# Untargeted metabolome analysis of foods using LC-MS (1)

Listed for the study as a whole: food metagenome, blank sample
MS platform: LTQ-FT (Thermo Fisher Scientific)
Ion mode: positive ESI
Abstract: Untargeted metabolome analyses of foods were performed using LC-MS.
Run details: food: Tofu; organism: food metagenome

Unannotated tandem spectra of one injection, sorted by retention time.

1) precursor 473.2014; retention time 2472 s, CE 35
LARGE, > 15 %: 207.065	455.133	225.015	454.421
SMALL, ≤ 15 %: 231.016	436.837	453.818	456.120	188.961	343.327	429.430	148.985	261.161	461.689	145.024	341.343	419.272	411.354	407.331	332.940	415.049	249.010

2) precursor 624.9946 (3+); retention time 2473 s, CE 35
LARGE, > 15 %: 758.240	535.106	584.616	714.721	640.958	641.652	759.154	587.276	613.376
SMALL, ≤ 15 %: 832.225	341.222	831.578	706.466	788.316	614.030	342.249	715.683	805.395	536.101	576.180	575.266	689.274

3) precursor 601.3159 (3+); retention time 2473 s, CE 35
LARGE, > 15 %: 722.453	499.526	549.035	679.082	723.067	589.849	796.238	563.542	341.218
SMALL, ≤ 15 %: 531.187	689.333	576.251	359.267	575.457	805.366	788.442	787.466	706.358	490.727	429.207	342.210	558.327

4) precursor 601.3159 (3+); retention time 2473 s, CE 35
LARGE, > 15 %: 499.577	679.278	722.488	723.129	549.101	589.976	563.718	341.222	796.696	795.992
SMALL, ≤ 15 %: 531.311	576.097	706.275	575.268	589.374	689.187	557.909	342.217	359.267	548.221	805.441	490.692

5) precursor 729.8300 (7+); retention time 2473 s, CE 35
LARGE, > 15 %: 818.163	899.147	749.535	768.360	780.084	799.201
SMALL, ≤ 15 %: 701.356	815.231	1995.914	935.916	796.186	921.865	820.118	1963.109	1982.876	800.126	1991.752	853.713	782.272	1923.060	712.178	900.101

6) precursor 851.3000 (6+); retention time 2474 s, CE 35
LARGE, > 15 %: 899.235	1993.580	921.672	958.903	818.045	935.937	1991.748	1926.865	1994.238	1999.444
SMALL, ≤ 15 %: 1915.582	981.780	1123.927	1901.044	1951.655	818.938	922.469	1996.493	1151.568	1920.629	1938.305	895.506

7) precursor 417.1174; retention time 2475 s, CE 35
LARGE, > 15 %: 255.063

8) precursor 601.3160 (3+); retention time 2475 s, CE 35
LARGE, > 15 %: 722.692	499.529	548.923	589.930	678.959	796.233	679.768	563.589	549.631
SMALL, ≤ 15 %: 341.234	723.637	531.340	576.340	575.397	706.376	689.207	788.401	359.288	797.082	557.467	805.397	342.294

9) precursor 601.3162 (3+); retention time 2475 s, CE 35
LARGE, > 15 %: 722.686	549.048	499.370	679.156	589.835	796.213	563.583
SMALL, ≤ 15 %: 500.007	341.222	706.323	531.170	576.220	689.307	575.218	584.133	359.234	805.380	788.070	557.572	525.285	490.811	342.192

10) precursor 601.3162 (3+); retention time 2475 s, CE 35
LARGE, > 15 %: 722.733	499.572	548.879	679.147	590.357	563.717	549.605	796.243	723.690
SMALL, ≤ 15 %: 341.235	680.124	589.461	531.082	557.867	576.209	797.085	446.221	706.451	342.158	575.269	805.426	788.164

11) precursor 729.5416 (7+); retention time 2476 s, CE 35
LARGE, > 15 %: 818.176	749.514	768.429	799.223	899.179	701.299	780.245
SMALL, ≤ 15 %: 1946.861	815.238	1926.271	1973.597	819.392	921.746	1963.451	711.923	796.846	1988.554	796.157	808.100	816.646	702.353	864.219

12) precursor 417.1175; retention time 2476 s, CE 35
LARGE, > 15 %: 255.068

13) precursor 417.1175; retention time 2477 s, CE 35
LARGE, > 15 %: 256.102	255.157

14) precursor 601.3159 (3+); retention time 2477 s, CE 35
LARGE, > 15 %: 722.733	679.201	499.400	548.876	589.854	500.010	563.544
SMALL, ≤ 15 %: 796.713	549.488	796.047	341.191	723.614	531.358	576.214	575.289	788.342	706.236	359.235	689.301	342.333	805.374	558.067

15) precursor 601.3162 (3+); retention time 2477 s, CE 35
LARGE, > 15 %: 722.677	499.568	679.176	548.916	796.245	589.920	563.631
SMALL, ≤ 15 %: 341.248	549.547	557.660	576.235	589.317	706.383	575.441	531.054	359.298	689.218	788.393	429.213	805.376	446.358	342.216

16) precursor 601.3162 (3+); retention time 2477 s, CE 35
LARGE, > 15 %: 722.745	499.397	679.215	548.877	589.836	500.021	796.242	549.563	563.691
SMALL, ≤ 15 %: 723.544	341.210	680.206	576.303	575.447	342.217	531.054	590.663	557.805	797.197	805.419	359.281	788.394

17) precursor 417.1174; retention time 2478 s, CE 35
LARGE, > 15 %: 255.071

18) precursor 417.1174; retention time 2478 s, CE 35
LARGE, > 15 %: 256.095	255.169

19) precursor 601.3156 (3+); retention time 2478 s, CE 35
LARGE, > 15 %: 722.745	549.069	679.187	499.368	589.821	563.615	796.204	499.997	723.643
SMALL, ≤ 15 %: 341.236	680.107	531.200	689.277	797.169	788.453	576.222	590.580	525.239	575.424	429.260	359.254	549.956

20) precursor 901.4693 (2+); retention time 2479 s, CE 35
LARGE, > 15 %: 892.891	980.612	796.240	722.698	997.565	884.216	981.556	893.661
SMALL, ≤ 15 %: 689.365	823.494	788.355	937.533	998.631	883.539	706.300	787.267	805.374	546.504	499.396	845.005	1079.643	979.871

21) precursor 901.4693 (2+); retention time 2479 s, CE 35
LARGE, > 15 %: 892.930	980.581	893.816	884.513	796.207	997.648	981.594
SMALL, ≤ 15 %: 883.582	722.429	823.596	788.364	546.430	937.581	998.739	845.288	797.051	805.440	689.571	706.396	723.031	1079.427	1628.545

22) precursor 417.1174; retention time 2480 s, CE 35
LARGE, > 15 %: 256.101	255.165

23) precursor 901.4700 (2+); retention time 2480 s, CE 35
LARGE, > 15 %: 892.922	796.253	980.494	893.733	883.933	997.571	981.634
SMALL, ≤ 15 %: 884.806	722.510	788.366	689.258	937.559	998.591	723.211	844.847	823.467	841.468	787.202	706.333	805.413	938.614	1079.601

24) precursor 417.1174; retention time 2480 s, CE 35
LARGE, > 15 %: 257.081	256.084	255.104

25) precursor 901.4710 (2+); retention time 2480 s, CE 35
LARGE, > 15 %: 892.851	980.534	796.280	883.828	997.564	893.646	722.455	981.683
SMALL, ≤ 15 %: 937.570	788.423	723.089	998.675	787.408	689.316	823.553	706.397	805.435	546.365	841.592	979.611	1079.600	884.625

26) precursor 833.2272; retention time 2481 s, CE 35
LARGE, > 15 %: 789.720	786.829	769.969	785.668	813.250	626.208	761.526	800.203	725.549	704.966	766.900	759.737	672.042	722.796	523.174	661.544	479.246	723.774	703.373	566.449	688.068	596.571

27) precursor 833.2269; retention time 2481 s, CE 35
LARGE, > 15 %: 817.408	792.499	816.072	755.901	806.376	750.612	511.378	785.070	654.223	745.364	313.108	666.686	672.901	635.118	644.283	431.337	436.339	612.868	500.588	791.439	643.482	608.860

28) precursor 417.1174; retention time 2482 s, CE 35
LARGE, > 15 %: 257.047	256.078	255.104

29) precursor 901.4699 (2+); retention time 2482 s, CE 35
LARGE, > 15 %: 893.261	980.561	892.572	997.568	796.087	884.003	722.705	689.325	981.590
SMALL, ≤ 15 %: 805.391	937.516	884.785	823.479	796.742	998.651	844.827	788.494	546.433	499.565	787.274	841.674	979.582

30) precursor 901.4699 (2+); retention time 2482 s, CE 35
LARGE, > 15 %: 893.297	980.622	796.255	892.525	997.559	883.858	722.670	981.612
SMALL, ≤ 15 %: 998.597	788.489	884.852	787.397	841.427	844.860	894.213	979.956	823.479	706.254	937.589	689.374	982.731	546.427

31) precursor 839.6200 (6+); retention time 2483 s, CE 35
LARGE, > 15 %: 885.028	907.611	806.307	944.606	967.357	921.723	1105.891
SMALL, ≤ 15 %: 1991.350	1988.042	1151.487	969.372	1976.486	863.865	1980.481	899.174	1189.064	881.673	1934.115	1979.749	964.047	485.256	1947.310

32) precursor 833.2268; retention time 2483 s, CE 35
LARGE, > 15 %: 822.763	803.813	786.325	673.211	705.639	784.339	757.568	637.057	817.108	586.270	770.086	323.377	731.760	672.546	696.377	806.516	719.435	687.146	561.534	804.691	567.239	770.793

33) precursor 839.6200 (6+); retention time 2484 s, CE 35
LARGE, > 15 %: 884.995	907.670	921.812	944.831	1105.895	967.119
SMALL, ≤ 15 %: 1878.058	805.957	806.596	1992.081	1940.974	1947.287	898.926	1929.593	1925.911	909.933	1938.003	863.730	1964.933	1151.571	967.860	1983.813

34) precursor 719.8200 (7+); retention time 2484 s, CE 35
LARGE, > 15 %: 806.339	885.035	787.528	756.527	768.406	737.724	691.236
SMALL, ≤ 15 %: 1943.395	803.338	907.593	788.747	1969.272	1999.500	921.721	808.190	1924.571	784.649	688.478	765.374	746.036	805.704	1968.242

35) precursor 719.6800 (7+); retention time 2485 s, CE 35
LARGE, > 15 %: 806.221	884.999	787.400	756.584	737.660	691.169	768.381
SMALL, ≤ 15 %: 1983.680	1949.155	803.181	807.499	1995.429	921.868	808.296	707.478	1972.595	1985.850	1998.556	784.387	1997.149	1978.002	804.009

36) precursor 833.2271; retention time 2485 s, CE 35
LARGE, > 15 %: 670.174	793.264	511.443	819.497	671.816	749.007	719.819	815.664	797.647	611.490	758.769	671.125	600.352	367.417	593.524	507.247
SMALL, ≤ 15 %: 561.217	478.156	508.555	388.088	702.701	668.940

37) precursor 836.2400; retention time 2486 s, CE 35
LARGE, > 15 %: 797.647	485.326	607.630	731.640	733.589	792.580	813.073	471.417	817.917	639.440	283.109	521.391
SMALL, ≤ 15 %: 772.600	715.172	694.349	541.422	780.068	566.373	763.646	296.166	542.533

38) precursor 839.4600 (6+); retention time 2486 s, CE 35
LARGE, > 15 %: 884.989	907.584	806.265	921.735	944.526	1105.902	967.250
SMALL, ≤ 15 %: 1977.270	1151.054	863.680	881.482	969.648	891.968	899.120	941.083	1955.515	963.873	1975.677	909.241	595.378	1964.027	1152.050

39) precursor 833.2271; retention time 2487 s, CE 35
LARGE, > 15 %: 670.222	508.281	671.200	507.258	669.345	511.106	806.775
SMALL, ≤ 15 %: 749.949	825.009	808.136	509.316	653.938	797.483	478.428	695.798	801.610	740.957	773.371	512.406	750.857	450.287	823.851

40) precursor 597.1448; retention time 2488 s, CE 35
LARGE, > 15 %: 434.101	435.126	432.990	271.250
SMALL, ≤ 15 %: 272.111	207.103	578.962	493.954	578.222	273.106	581.181	568.443	235.167	261.317	390.288

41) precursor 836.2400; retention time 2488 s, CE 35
LARGE, > 15 %: 803.248	807.144	704.656	823.607	769.914	818.569	770.798	746.008	512.219	826.850	817.577

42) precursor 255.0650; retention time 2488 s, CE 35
LARGE, > 15 %: 199.077	227.112	136.972	237.073
SMALL, ≤ 15 %: 144.877	185.098	228.173	211.038	209.137	200.109	156.932	165.035	237.957	133.094	181.134	210.013	171.093	148.925

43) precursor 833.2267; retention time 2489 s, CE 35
LARGE, > 15 %: 669.620	670.399	671.159	758.471	818.452	507.399	508.386	722.393	781.260	778.165	691.333	511.507	730.396	723.051	824.165	389.169	509.373	806.814	766.409	732.678	727.178	588.724

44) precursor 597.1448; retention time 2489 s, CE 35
LARGE, > 15 %: 434.004	435.186	433.131	578.814	206.967
SMALL, ≤ 15 %: 272.079	568.936	579.605	586.920	534.494	574.457	206.138	541.196	562.137	360.006	273.158	585.504	549.589	442.390	473.165	271.262	587.690

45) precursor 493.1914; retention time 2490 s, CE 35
LARGE, > 15 %: 484.124	475.435	456.781	441.309	476.550	474.495	468.704	255.207	423.149	360.104
SMALL, ≤ 15 %: 439.166	449.141	228.220	412.186	246.741	329.354	225.155	349.186	250.222	373.059	317.155	455.323

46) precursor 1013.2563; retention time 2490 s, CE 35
LARGE, > 15 %: 770.067	850.648	983.629	998.205	785.345	843.523	711.640	754.592	884.247	771.771	890.054	460.546	612.620	995.916	865.227
SMALL, ≤ 15 %: 846.260	851.382	831.191

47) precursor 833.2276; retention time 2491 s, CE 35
LARGE, > 15 %: 744.211	589.405	781.723	660.478	571.705	508.314	699.451	670.182	671.271	599.021	801.403	509.181	379.939	245.757	649.575	798.123	475.913	502.464	681.025
SMALL, ≤ 15 %: 822.410	507.184	510.213

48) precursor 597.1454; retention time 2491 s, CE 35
LARGE, > 15 %: 433.937	435.137	432.696	207.072	578.766	581.075
SMALL, ≤ 15 %: 206.206	271.997	574.213	196.895	271.269	587.380	372.670	364.778	579.521	272.986	568.279	493.045	569.624	180.895	560.449	543.475

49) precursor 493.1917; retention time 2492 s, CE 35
LARGE, > 15 %: 475.112	316.919	457.324	474.420
SMALL, ≤ 15 %: 225.194	401.247	299.203	364.131	180.842	454.398	175.095	483.940	438.913	189.203	244.970	345.310

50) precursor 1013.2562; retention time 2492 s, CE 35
LARGE, > 15 %: 986.614	997.215	902.687	691.598	801.615	821.496	743.457	989.639	885.303	374.168	782.959	530.138	873.948	477.718	781.574	329.139
SMALL, ≤ 15 %: 990.981	960.528	933.271	906.747	540.220	678.891

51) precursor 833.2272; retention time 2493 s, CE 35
LARGE, > 15 %: 781.724	824.916	777.409	790.757	746.819	670.643	700.035	787.278	776.712	823.951	801.579	729.310	672.291	742.646	571.415	766.559
SMALL, ≤ 15 %: 630.133	751.557	807.915	800.385	825.912	660.685

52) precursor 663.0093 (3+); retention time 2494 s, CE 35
LARGE, > 15 %: 880.314	535.099	587.379
SMALL, ≤ 15 %: 881.161	641.361	584.404	714.703	1975.538	831.733	758.204	902.319	585.073	1880.716	1980.955	625.238	581.246	651.788	1948.688	803.385	690.199	759.139	942.844

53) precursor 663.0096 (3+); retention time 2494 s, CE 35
LARGE, > 15 %: 880.247	535.108	587.198	641.115
SMALL, ≤ 15 %: 714.587	584.467	1970.937	758.162	902.403	831.684	1971.711	1906.404	1967.497	803.172	651.757	919.501	1958.148	1980.871	1986.744	1981.819	585.120	1964.617

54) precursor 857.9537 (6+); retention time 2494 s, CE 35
LARGE, > 15 %: 898.928	921.517	1123.421	910.125	927.908
SMALL, ≤ 15 %: 964.445	988.386	1976.774	822.856	956.141	1020.467	655.355	987.128	1982.742	873.416	917.870	895.245	895.848	1016.214	947.206	1118.923	943.493

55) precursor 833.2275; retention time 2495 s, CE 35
LARGE, > 15 %: 780.007	589.438	676.046	577.059	661.581	602.592	752.054	670.201	744.592	509.488	792.379	483.275	816.206
SMALL, ≤ 15 %: 635.142	692.076	593.396	480.020

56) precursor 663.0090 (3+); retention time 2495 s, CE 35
LARGE, > 15 %: 880.728	880.083	535.049	587.305	641.130	714.630	584.575	1912.510	758.158	1942.675
SMALL, ≤ 15 %: 902.387	832.264	919.364	831.501	1936.058	581.697	803.239	903.402	625.258	651.850	1956.286	1965.865

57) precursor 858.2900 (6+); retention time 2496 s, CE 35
LARGE, > 15 %: 898.960	1123.349	927.851	921.561
SMALL, ≤ 15 %: 910.182	987.194	956.131	964.486	988.473	655.336	895.333	873.253	1990.163	1989.002	822.579	1020.440	1992.077	1995.053	1016.214	1929.520	1980.052	983.563

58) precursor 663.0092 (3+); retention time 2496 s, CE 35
LARGE, > 15 %: 880.290	534.877	587.241	584.573	714.702
SMALL, ≤ 15 %: 641.220	758.006	831.743	535.560	902.361	919.332	1959.265	651.683	803.386	1988.540	581.286	1935.617	758.649	625.253	942.341

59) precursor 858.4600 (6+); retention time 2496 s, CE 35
LARGE, > 15 %: 898.955	1123.441	921.615	927.992
SMALL, ≤ 15 %: 956.323	964.520	1991.150	910.487	822.829	987.237	655.334	988.315	895.533	1020.842	1998.077	983.609	909.842	1989.719	873.102	638.395	813.072	836.625

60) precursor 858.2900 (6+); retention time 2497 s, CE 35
LARGE, > 15 %: 898.872	1123.384	921.484	927.805
SMALL, ≤ 15 %: 956.171	910.082	655.374	822.941	964.448	987.084	1993.973	988.382	895.356	1020.560	943.320	1995.963	873.305	899.720	812.970	1015.873	1942.732	1911.353
